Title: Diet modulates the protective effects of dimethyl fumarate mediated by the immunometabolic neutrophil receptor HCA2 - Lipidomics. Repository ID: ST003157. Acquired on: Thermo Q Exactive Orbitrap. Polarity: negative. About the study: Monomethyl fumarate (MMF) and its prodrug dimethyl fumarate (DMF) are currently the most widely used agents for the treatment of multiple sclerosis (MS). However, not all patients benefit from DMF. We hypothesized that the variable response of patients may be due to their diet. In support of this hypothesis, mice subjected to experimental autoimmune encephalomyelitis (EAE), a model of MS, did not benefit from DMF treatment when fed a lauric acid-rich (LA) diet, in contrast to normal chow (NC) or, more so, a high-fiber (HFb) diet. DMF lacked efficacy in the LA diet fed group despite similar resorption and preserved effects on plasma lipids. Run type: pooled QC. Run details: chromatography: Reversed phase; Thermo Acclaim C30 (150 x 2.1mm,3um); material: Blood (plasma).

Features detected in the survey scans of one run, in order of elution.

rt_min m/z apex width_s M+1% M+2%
16.86 1421.5862 3.2e4 12 - -
16.86 509.4960 3.2e4 87 - -
16.86 1865.9423 3.0e4 20 - -
16.90 992.6662 1.8e5 9 55 16
16.90 1060.6531 6.0e4 8 47 -
16.90 870.7054 5.3e4 8 - -
16.90 972.5904 5.2e4 7 44 92
16.90 1104.8681 4.7e4 7 93 -
16.90 1128.6407 4.1e4 7 72 -
16.90 978.5979 3.8e4 11 49 -
16.90 900.7169 3.7e4 6 - -
16.90 914.6491 3.6e4 9 - -
16.90 910.6126 3.2e4 11 63 -
16.92 784.6243 6.5e4 11 51 -
16.92 938.6328 3.3e4 8 69 90
16.97 692.6226 1.6e5 10 50 -
16.97 646.6168 1.2e5 10 43 -
16.97 682.5938 7.3e4 8 - -
16.99 694.6385 2.4e5 10 53 12
16.99 648.6327 1.7e5 10 50 13
16.99 684.6115 9.6e4 8 - -
16.99 711.6288 8.4e4 8 50 -
16.99 938.6916 8.0e4 19 63 -
16.99 709.6130 5.6e4 10 51 -
16.99 686.6074 3.3e4 7 - -
17.13 668.6246 2.3e5 9 48 12
17.13 685.6150 9.0e4 10 42 -
17.13 681.6278 4.1e4 9 - -
17.15 622.6183 1.8e5 9 47 11
17.15 658.5957 9.6e4 10 48 39
17.15 706.6408 4.2e4 9 40 -
17.18 660.6339 3.1e4 9 46 -
17.21 844.6487 3.6e4 18 43 -
17.26 745.6183 7.2e4 11 52 15
17.31 555.4805 1.5e5 9 39 -
17.31 914.6912 1.0e5 16 58 18
17.31 828.5477 3.8e4 11 58 -
17.33 677.5543 3.3e5 9 53 15
17.33 729.6397 2.2e5 11 43 11
17.33 984.7469 1.1e5 12 64 22
17.33 780.6369 7.0e4 9 56 -
17.33 830.5478 4.6e4 9 48 36
17.33 722.6703 3.3e4 15 49 -
17.36 697.6133 3.6e5 9 45 12
17.36 748.6104 8.2e4 9 42 -
17.36 796.5230 6.4e4 9 38 89
17.39 738.6655 4.8e4 9 46 -
17.41 1010.7638 5.5e4 17 72 -
17.41 664.6291 2.9e4 13 59 -
17.46 941.7012 5.7e4 17 52 -
17.48 873.7131 2.2e5 17 51 15
17.51 870.7102 8.2e4 11 64 17
17.51 696.6554 4.6e4 13 44 -
17.51 824.7037 3.3e4 10 44 -
17.58 960.7512 1.5e5 11 61 23
17.62 678.6464 4.2e4 8 36 -
17.62 802.8200 3.7e4 185 31 -
17.62 658.3986 3.5e4 25 50 -
17.64 648.3695 7.1e4 25 41 37
17.64 704.4322 5.2e4 27 47 32
17.67 986.7618 9.8e4 13 67 -
17.67 676.4008 9.1e4 27 42 32
17.67 666.3725 3.9e4 25 42 80
17.69 716.2618 6.9e4 11 41 33
17.69 726.2909 5.9e4 11 44 -
17.69 626.3648 3.7e4 11 41 -
17.74 682.6411 2.2e5 11 46 11
17.74 636.6351 1.5e5 11 46 10
17.74 982.8020 3.0e4 11 71 -
17.74 786.6443 3.0e4 19 46 -
17.77 672.6124 8.7e4 11 53 36
17.77 699.6313 7.6e4 11 44 -
17.85 736.6872 6.4e4 9 46 -
17.85 782.6936 3.2e4 9 52 -
17.93 680.6597 8.9e4 11 43 -
17.93 726.6657 7.5e4 11 47 -
17.93 730.5579 4.4e4 8 67 -
17.93 716.6370 4.1e4 11 49 -
17.93 743.6556 3.0e4 8 - -
17.95 762.6259 2.0e5 9 52 12
17.95 810.5376 1.6e5 9 52 104
17.95 793.5556 8.1e4 9 54 -
17.95 783.5270 7.2e4 9 54 33
17.95 776.5449 7.1e4 9 44 -
17.95 776.5766 6.7e4 11 46 61
17.95 708.6536 6.4e4 8 46 -
17.95 808.6156 6.0e4 11 59 -
17.95 942.8149 4.0e4 9 90 -
17.95 728.5587 3.9e4 8 52 -
17.95 874.6940 3.8e4 25 54 -
17.95 1334.2448 3.7e4 7 75 -
17.98 756.6758 3.9e4 13 51 -
18.01 710.6695 7.8e4 14 36 -
18.01 1004.7734 4.8e4 11 69 -
18.06 884.7237 3.2e4 9 58 -
18.19 916.7081 4.3e4 19 51 -
18.19 980.7765 3.0e4 11 55 -
18.21 989.7846 4.9e4 12 - -
18.23 1012.7799 1.2e5 11 61 -
18.23 1080.7678 3.2e4 11 44 -
